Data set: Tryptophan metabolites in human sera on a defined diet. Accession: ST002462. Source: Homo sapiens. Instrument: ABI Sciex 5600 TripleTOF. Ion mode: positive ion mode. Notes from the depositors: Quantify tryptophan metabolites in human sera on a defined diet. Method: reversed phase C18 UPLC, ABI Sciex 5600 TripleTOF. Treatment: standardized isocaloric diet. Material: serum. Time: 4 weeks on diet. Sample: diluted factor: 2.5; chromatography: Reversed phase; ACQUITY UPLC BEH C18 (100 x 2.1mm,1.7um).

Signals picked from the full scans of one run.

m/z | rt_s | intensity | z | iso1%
327.115 | 513 | 8.5e1 | - | -
372.145 | 513 | 6.8e1 | - | -
207.157 | 513 | 6.7e1 | - | -
149.073 | 513 | 6.2e1 | - | -
327.216 | 515 | 6.4e2 | - | -
194.138 | 515 | 2.1e2 | - | -
293.169 | 515 | 2.0e2 | - | -
109.109 | 515 | 1.9e2 | - | -
255.188 | 515 | 1.7e2 | - | -
123.109 | 515 | 1.2e2 | - | -
113.069 | 515 | 7.9e1 | - | -
111.053 | 515 | 6.2e1 | - | -
208.004 | 518 | 5.4e2 | - | -
369.395 | 518 | 1.9e2 | - | -
371.360 | 518 | 1.1e2 | - | -
135.092 | 520 | 6.4e2 | - | -
189.132 | 520 | 6.3e2 | - | -
153.106 | 520 | 5.9e2 | - | -
143.119 | 520 | 5.7e2 | - | -
107.094 | 520 | 4.2e2 | - | -
175.129 | 520 | 2.6e2 | - | -
493.358 | 520 | 2.5e2 | - | -
279.191 | 520 | 1.8e2 | - | -
220.204 | 520 | 1.7e2 | - | -
370.399 | 520 | 1.2e2 | - | -
183.157 | 524 | 7.0e2 | - | -
127.123 | 524 | 6.7e2 | - | -
273.199 | 524 | 5.2e2 | - | -
121.112 | 524 | 4.7e2 | - | -
375.280 | 524 | 3.3e2 | - | -
95.093 | 524 | 2.5e2 | - | -
81.076 | 524 | 2.0e2 | - | -
353.292 | 524 | 1.8e2 | - | -
93.076 | 524 | 8.3e1 | - | -
105.079 | 524 | 7.5e1 | - | -
225.174 | 527 | 1.4e2 | - | -
234.117 | 529 | 1.5e2 | - | -
120.092 | 529 | 6.1e1 | - | -
86.102 | 529 | 5.5e1 | - | -
56.014 | 529 | 5.3e1 | - | -
464.247 | 531 | 5.5e2 | - | -
237.136 | 531 | 2.5e2 | - | -
315.215 | 534 | 3.4e2 | - | -
237.173 | 534 | 9.8e1 | - | -
116.080 | 534 | 4.8e1 | - | -
209.137 | 536 | 4.8e2 | - | -
208.966 | 536 | 2.8e2 | - | -
239.115 | 536 | 2.7e2 | - | -
140.106 | 536 | 2.4e2 | - | -
158.018 | 536 | 2.3e2 | - | -
279.193 | 536 | 2.1e2 | - | -
169.139 | 536 | 2.0e2 | - | -
258.916 | 536 | 1.6e2 | - | -
311.182 | 536 | 1.6e2 | - | -
161.112 | 536 | 1.5e2 | - | -
186.239 | 536 | 1.4e2 | - | -
104.017 | 536 | 1.4e2 | - | -
303.917 | 536 | 1.3e2 | - | -
207.126 | 536 | 1.2e2 | - | -
116.986 | 536 | 1.2e2 | - | -
101.949 | 536 | 8.7e1 | - | -
247.159 | 536 | 8.5e1 | - | -
172.009 | 536 | 7.1e1 | - | -
184.904 | 536 | 6.9e1 | - | -
55.011 | 538 | 2.6e2 | - | -
102.021 | 538 | 8.0e1 | - | -
135.958 | 538 | 6.0e1 | - | -
68.998 | 538 | 5.7e1 | - | -
177.109 | 538 | 5.7e1 | - | -
127.971 | 538 | 5.0e1 | - | -
79.004 | 538 | 4.7e1 | - | -
313.179 | 541 | 2.0e2 | - | -
147.129 | 543 | 3.3e2 | - | -
279.154 | 543 | 1.8e2 | - | -
151.090 | 543 | 1.5e2 | - | -
85.071 | 543 | 1.3e2 | - | -
301.141 | 543 | 8.5e1 | - | -
86.066 | 543 | 7.1e1 | - | -
165.143 | 545 | 6.9e2 | - | -
253.170 | 545 | 5.7e2 | - | -
297.202 | 545 | 5.0e2 | - | -
300.178 | 545 | 4.7e2 | - | -
240.183 | 545 | 4.6e2 | - | -
257.167 | 545 | 4.1e2 | - | -
352.353 | 545 | 4.0e2 | - | -
355.152 | 545 | 3.9e2 | - | -
184.159 | 545 | 3.8e2 | - | -
213.170 | 545 | 3.6e2 | - | -
353.358 | 545 | 3.3e2 | - | -
249.137 | 545 | 3.1e2 | - | -
185.108 | 545 | 3.0e2 | - | -
170.137 | 545 | 2.8e2 | - | -
205.107 | 545 | 2.8e2 | - | -
413.314 | 545 | 2.7e2 | - | -
190.952 | 545 | 2.7e2 | - | -
121.112 | 545 | 2.1e2 | - | -
199.119 | 545 | 2.0e2 | - | -
261.158 | 545 | 1.8e2 | - | -
98.991 | 545 | 1.8e2 | - | -
285.199 | 545 | 1.8e2 | - | -
110.069 | 545 | 1.7e2 | - | -
238.165 | 545 | 1.7e2 | - | -
87.948 | 545 | 1.6e2 | - | -
163.127 | 545 | 1.6e2 | - | -
111.054 | 545 | 1.5e2 | - | -
125.975 | 545 | 1.5e2 | - | -
163.959 | 545 | 1.4e2 | - | -
70.996 | 545 | 1.4e2 | - | -
171.014 | 545 | 1.4e2 | - | -
194.103 | 545 | 1.3e2 | - | -
351.344 | 545 | 1.3e2 | - | -
85.947 | 545 | 1.3e2 | - | -
200.096 | 545 | 1.1e2 | - | -
112.086 | 545 | 1.0e2 | - | -
140.001 | 545 | 9.8e1 | - | -
175.995 | 545 | 9.2e1 | - | -
155.018 | 545 | 8.9e1 | - | -
249.174 | 545 | 8.7e1 | - | -
98.068 | 545 | 7.5e1 | - | -
135.057 | 545 | 6.4e1 | - | -
277.172 | 550 | 1.0e2 | - | -
197.139 | 550 | 9.0e1 | - | -
166.104 | 550 | 6.8e1 | - | -
224.091 | 550 | 6.6e1 | - | -
84.952 | 550 | 4.7e1 | - | -
341.232 | 552 | 6.6e2 | 1 | 29
119.097 | 552 | 6.0e2 | - | -
193.106 | 552 | 3.5e2 | - | -
128.081 | 552 | 7.0e1 | - | -
160.979 | 552 | 6.8e1 | - | -
108.970 | 552 | 6.4e1 | - | -
89.946 | 554 | 6.1e2 | - | -
126.974 | 554 | 3.5e2 | - | -
281.169 | 554 | 3.4e2 | - | -
241.169 | 554 | 3.2e2 | - | -
236.964 | 554 | 1.7e2 | - | -
138.992 | 554 | 8.8e1 | - | -
153.070 | 554 | 6.9e1 | - | -
223.087 | 554 | 6.8e1 | - | -
157.099 | 554 | 6.4e1 | - | -
117.945 | 559 | 6.4e2 | - | -
273.200 | 559 | 5.6e2 | - | -
80.055 | 559 | 4.7e2 | - | -
255.187 | 559 | 3.8e2 | - | -
149.146 | 559 | 2.6e2 | - | -
55.937 | 559 | 2.2e2 | - | -
463.345 | 559 | 1.9e2 | - | -
325.199 | 559 | 1.7e2 | - | -
72.942 | 559 | 1.7e2 | - | -
94.973 | 559 | 1.5e2 | - | -
137.072 | 559 | 1.2e2 | - | -
177.145 | 559 | 9.3e1 | - | -
368.285 | 559 | 8.8e1 | - | -
235.121 | 559 | 8.8e1 | - | -
141.081 | 559 | 4.8e1 | - | -
178.141 | 559 | 4.7e1 | - | -
129.065 | 561 | 2.8e2 | - | -
61.011 | 561 | 1.1e2 | - | -
183.121 | 564 | 3.0e2 | - | -
139.053 | 564 | 5.1e1 | - | -
315.214 | 566 | 4.4e2 | 1 | 21
135.093 | 566 | 3.3e2 | - | -
293.226 | 566 | 1.5e2 | - | -
274.118 | 566 | 1.5e2 | - | -
213.169 | 566 | 1.3e2 | - | -
297.204 | 566 | 1.1e2 | - | -
97.962 | 566 | 1.1e2 | - | -
393.339 | 566 | 1.0e2 | - | -
184.121 | 566 | 6.5e1 | - | -
138.069 | 566 | 6.5e1 | - | -
226.204 | 568 | 2.0e2 | - | -
270.236 | 568 | 1.5e2 | - | -
351.343 | 568 | 6.5e1 | - | -
235.157 | 570 | 3.2e2 | - | -
211.155 | 570 | 1.5e2 | - | -
270.310 | 570 | 9.3e1 | - | -
120.090 | 570 | 7.7e1 | - | -
250.169 | 573 | 5.9e2 | - | -
294.276 | 573 | 4.2e2 | - | -
214.203 | 573 | 3.9e2 | - | -
195.158 | 573 | 3.0e2 | - | -
249.137 | 573 | 2.0e2 | - | -
277.250 | 573 | 1.3e2 | - | -
188.075 | 573 | 8.3e1 | - | -
87.949 | 573 | 6.4e1 | - | -
301.235 | 575 | 5.0e2 | - | -
117.968 | 575 | 3.7e2 | - | -
369.228 | 575 | 3.0e2 | - | -
99.976 | 575 | 2.8e2 | - | -
267.189 | 575 | 2.4e2 | - | -
169.104 | 575 | 2.1e2 | - | -
158.131 | 575 | 2.0e2 | - | -
113.044 | 575 | 1.9e2 | - | -
252.129 | 575 | 1.9e2 | - | -
199.191 | 575 | 1.7e2 | - | -
367.343 | 575 | 1.1e2 | - | -
133.942 | 575 | 8.1e1 | - | -
86.066 | 575 | 7.3e1 | - | -
126.972 | 577 | 3.6e2 | - | -
194.139 | 577 | 1.5e2 | - | -
300.180 | 577 | 1.5e2 | - | -
137.108 | 577 | 1.1e2 | - | -
257.162 | 577 | 1.0e2 | - | -
367.217 | 577 | 7.2e1 | - | -
207.160 | 580 | 5.2e2 | - | -
111.090 | 580 | 4.6e2 | - | -
172.151 | 580 | 3.3e2 | - | -
413.314 | 580 | 3.1e2 | - | -
155.121 | 580 | 2.7e2 | - | -
139.088 | 580 | 1.9e2 | - | -
253.206 | 580 | 1.8e2 | - | -
101.972 | 580 | 1.7e2 | - | -
163.092 | 580 | 1.5e2 | - | -
365.237 | 580 | 1.2e2 | - | -
249.175 | 580 | 1.2e2 | - | -
366.182 | 580 | 9.8e1 | - | -
215.149 | 582 | 2.7e2 | - | -
159.978 | 582 | 2.1e2 | - | -
251.192 | 582 | 7.3e1 | - | -
107.960 | 582 | 4.4e1 | - | -
358.149 | 584 | 6.8e2 | - | -
371.145 | 584 | 3.9e2 | - | -
195.932 | 584 | 3.4e2 | - | -
100.965 | 584 | 3.1e2 | - | -
165.107 | 584 | 3.1e2 | - | -
308.255 | 584 | 3.0e2 | - | -
263.155 | 584 | 2.9e2 | - | -
187.079 | 584 | 2.2e2 | - | -
129.064 | 584 | 2.2e2 | - | -
327.115 | 584 | 2.0e2 | - | -
330.301 | 584 | 2.0e2 | - | -
158.097 | 584 | 2.0e2 | - | -
103.965 | 584 | 1.7e2 | - | -
351.221 | 584 | 1.7e2 | - | -
241.278 | 584 | 1.6e2 | - | -
277.176 | 584 | 1.6e2 | - | -
167.088 | 584 | 1.5e2 | - | -
218.134 | 584 | 1.4e2 | - | -
182.104 | 584 | 1.3e2 | - | -
137.073 | 584 | 1.3e2 | - | -
132.077 | 584 | 1.2e2 | - | -
155.098 | 584 | 1.2e2 | - | -
384.343 | 584 | 1.1e2 | - | -
158.170 | 584 | 8.5e1 | - | -
123.109 | 584 | 6.9e1 | - | -
115.974 | 587 | 4.5e2 | - | -
357.262 | 587 | 4.1e2 | - | -
269.165 | 587 | 2.9e2 | - | -
237.137 | 587 | 2.0e2 | - | -
243.912 | 587 | 7.0e1 | - | -
213.133 | 589 | 5.8e2 | - | -
220.136 | 589 | 5.5e2 | - | -
145.944 | 589 | 5.0e2 | - | -
355.215 | 589 | 5.0e2 | - | -
173.096 | 589 | 3.9e2 | - | -
389.298 | 589 | 3.5e2 | - | -
114.981 | 589 | 3.0e2 | - | -
265.172 | 589 | 3.0e2 | - | -
223.157 | 589 | 2.9e2 | - | -
178.140 | 589 | 2.7e2 | - | -
413.227 | 589 | 2.7e2 | - | -
197.138 | 589 | 2.6e2 | - | -
369.230 | 589 | 2.5e2 | - | -
191.126 | 589 | 2.4e2 | - | -
234.008 | 589 | 2.4e2 | - | -
161.028 | 589 | 1.9e2 | - | -
91.512 | 589 | 1.9e2 | - | -
126.981 | 589 | 1.5e2 | - | -
116.986 | 589 | 1.5e2 | - | -
275.196 | 589 | 1.5e2 | - | -
131.978 | 589 | 1.4e2 | - | -
167.933 | 589 | 1.4e2 | - | -
265.134 | 589 | 1.3e2 | - | -
264.186 | 589 | 1.2e2 | - | -
186.240 | 589 | 9.6e1 | - | -
271.146 | 589 | 8.7e1 | - | -
171.014 | 589 | 6.9e1 | - | -
309.205 | 591 | 1.5e2 | - | -
230.169 | 591 | 1.1e2 | - | -
309.260 | 591 | 1.1e2 | - | -
85.001 | 591 | 8.5e1 | - | -
59.052 | 591 | 7.1e1 | - | -
139.124 | 593 | 5.0e2 | - | -
121.112 | 593 | 1.6e2 | - | -
155.017 | 593 | 9.8e1 | - | -
307.188 | 593 | 9.2e1 | - | -
105.963 | 593 | 6.8e1 | - | -
115.952 | 593 | 6.4e1 | - | -
197.174 | 596 | 4.9e2 | - | -
179.161 | 596 | 2.4e2 | - | -
161.148 | 596 | 2.3e2 | - | -
281.170 | 596 | 2.2e2 | - | -
207.123 | 596 | 1.6e2 | - | -
97.109 | 598 | 4.1e2 | - | -
171.117 | 598 | 2.7e2 | - | -
269.205 | 598 | 2.3e2 | - | -
167.123 | 598 | 1.5e2 | - | -
93.078 | 598 | 1.3e2 | - | -
237.173 | 598 | 1.2e2 | - | -
128.081 | 598 | 1.0e2 | - | -
151.090 | 598 | 8.9e1 | - | -
143.120 | 598 | 8.0e1 | - | -
153.106 | 600 | 6.7e2 | - | -
135.092 | 600 | 4.4e2 | - | -
107.094 | 600 | 3.3e2 | - | -
433.328 | 600 | 1.3e2 | - | -
153.142 | 603 | 5.8e2 | - | -
239.151 | 603 | 4.9e2 | - | -
135.129 | 603 | 3.6e2 | - | -
312.120 | 603 | 1.9e2 | - | -
181.140 | 603 | 1.4e2 | - | -
97.072 | 603 | 7.7e1 | - | -
413.263 | 605 | 1.3e2 | - | -
56.015 | 605 | 5.4e1 | - | -
149.037 | 607 | 5.1e2 | - | -
126.975 | 607 | 3.9e2 | - | -
267.188 | 607 | 2.8e2 | - | -
279.124 | 607 | 2.7e2 | - | -
293.169 | 607 | 2.5e2 | - | -
127.051 | 607 | 2.4e2 | - | -
251.153 | 607 | 2.4e2 | - | -
122.974 | 607 | 2.2e2 | - | -
130.098 | 607 | 1.6e2 | - | -
303.920 | 607 | 1.4e2 | - | -
116.081 | 607 | 1.3e2 | - | -
126.066 | 607 | 1.2e2 | - | -
109.074 | 607 | 1.1e2 | - | -
101.950 | 607 | 9.8e1 | - | -
158.167 | 607 | 9.7e1 | - | -
144.115 | 607 | 8.2e1 | - | -
255.259 | 607 | 6.2e1 | - | -
101.068 | 607 | 5.9e1 | - | -
401.264 | 610 | 4.9e2 | - | -
265.171 | 610 | 1.3e2 | - | -
132.077 | 610 | 8.3e1 | - | -
186.005 | 610 | 6.7e1 | - | -
174.097 | 610 | 5.5e1 | - | -
193.142 | 612 | 3.5e2 | - | -
234.117 | 612 | 1.8e2 | - | -
251.189 | 612 | 1.5e2 | - | -
341.196 | 612 | 1.5e2 | - | -
87.946 | 612 | 6.0e1 | - | -
297.162 | 614 | 5.2e2 | - | -
267.152 | 614 | 4.0e2 | - | -
355.215 | 614 | 3.5e2 | - | -
366.269 | 614 | 3.5e2 | - | -
310.272 | 614 | 2.6e2 | - | -
364.258 | 614 | 2.4e2 | - | -
84.003 | 614 | 2.0e2 | - | -
291.188 | 614 | 1.3e2 | - | -
53.847 | 614 | 9.6e1 | - | -
209.139 | 614 | 9.5e1 | - | -
355.111 | 614 | 9.1e1 | - | -
257.169 | 614 | 9.1e1 | - | -
67.032 | 614 | 9.0e1 | - | -
102.021 | 614 | 8.4e1 | - | -
253.132 | 614 | 7.4e1 | - | -
155.018 | 614 | 6.2e1 | - | -
113.973 | 616 | 5.7e2 | - | -
118.097 | 616 | 5.4e2 | - | -
136.074 | 616 | 4.9e2 | - | -
186.975 | 616 | 4.7e2 | - | -
97.973 | 616 | 4.5e2 | - | -
315.214 | 616 | 4.1e2 | - | -
117.969 | 616 | 3.9e2 | - | -
207.159 | 616 | 3.6e2 | - | -
313.180 | 616 | 3.4e2 | - | -
182.980 | 616 | 3.1e2 | - | -
108.090 | 616 | 3.0e2 | - | -
97.962 | 616 | 2.8e2 | - | -
241.278 | 616 | 2.4e2 | - | -
239.261 | 616 | 2.4e2 | - | -
210.171 | 616 | 2.2e2 | - | -
158.019 | 616 | 1.9e2 | - | -
119.097 | 616 | 1.9e2 | - | -
355.151 | 616 | 1.4e2 | - | -
140.000 | 616 | 1.4e2 | - | -
334.274 | 619 | 6.4e2 | 1 | 23
373.264 | 619 | 5.0e2 | - | -
151.089 | 619 | 4.1e2 | - | -
55.012 | 619 | 2.9e2 | - | -
383.213 | 619 | 2.6e2 | - | -
351.274 | 619 | 2.6e2 | - | -
276.264 | 619 | 2.5e2 | - | -
69.998 | 619 | 2.2e2 | - | -
107.094 | 619 | 1.8e2 | - | -
169.103 | 619 | 1.5e2 | - | -
351.345 | 619 | 1.1e2 | - | -
155.095 | 619 | 1.0e2 | - | -
132.015 | 621 | 1.6e2 | - | -
125.997 | 621 | 1.6e2 | - | -
181.104 | 621 | 9.0e1 | - | -
135.057 | 621 | 6.8e1 | - | -
195.143 | 621 | 6.5e1 | - | -
253.171 | 623 | 3.2e2 | - | -
129.066 | 623 | 3.0e2 | - | -
383.339 | 623 | 2.8e2 | - | -
256.192 | 623 | 2.2e2 | - | -
263.154 | 623 | 1.5e2 | - | -
342.318 | 623 | 1.2e2 | - | -
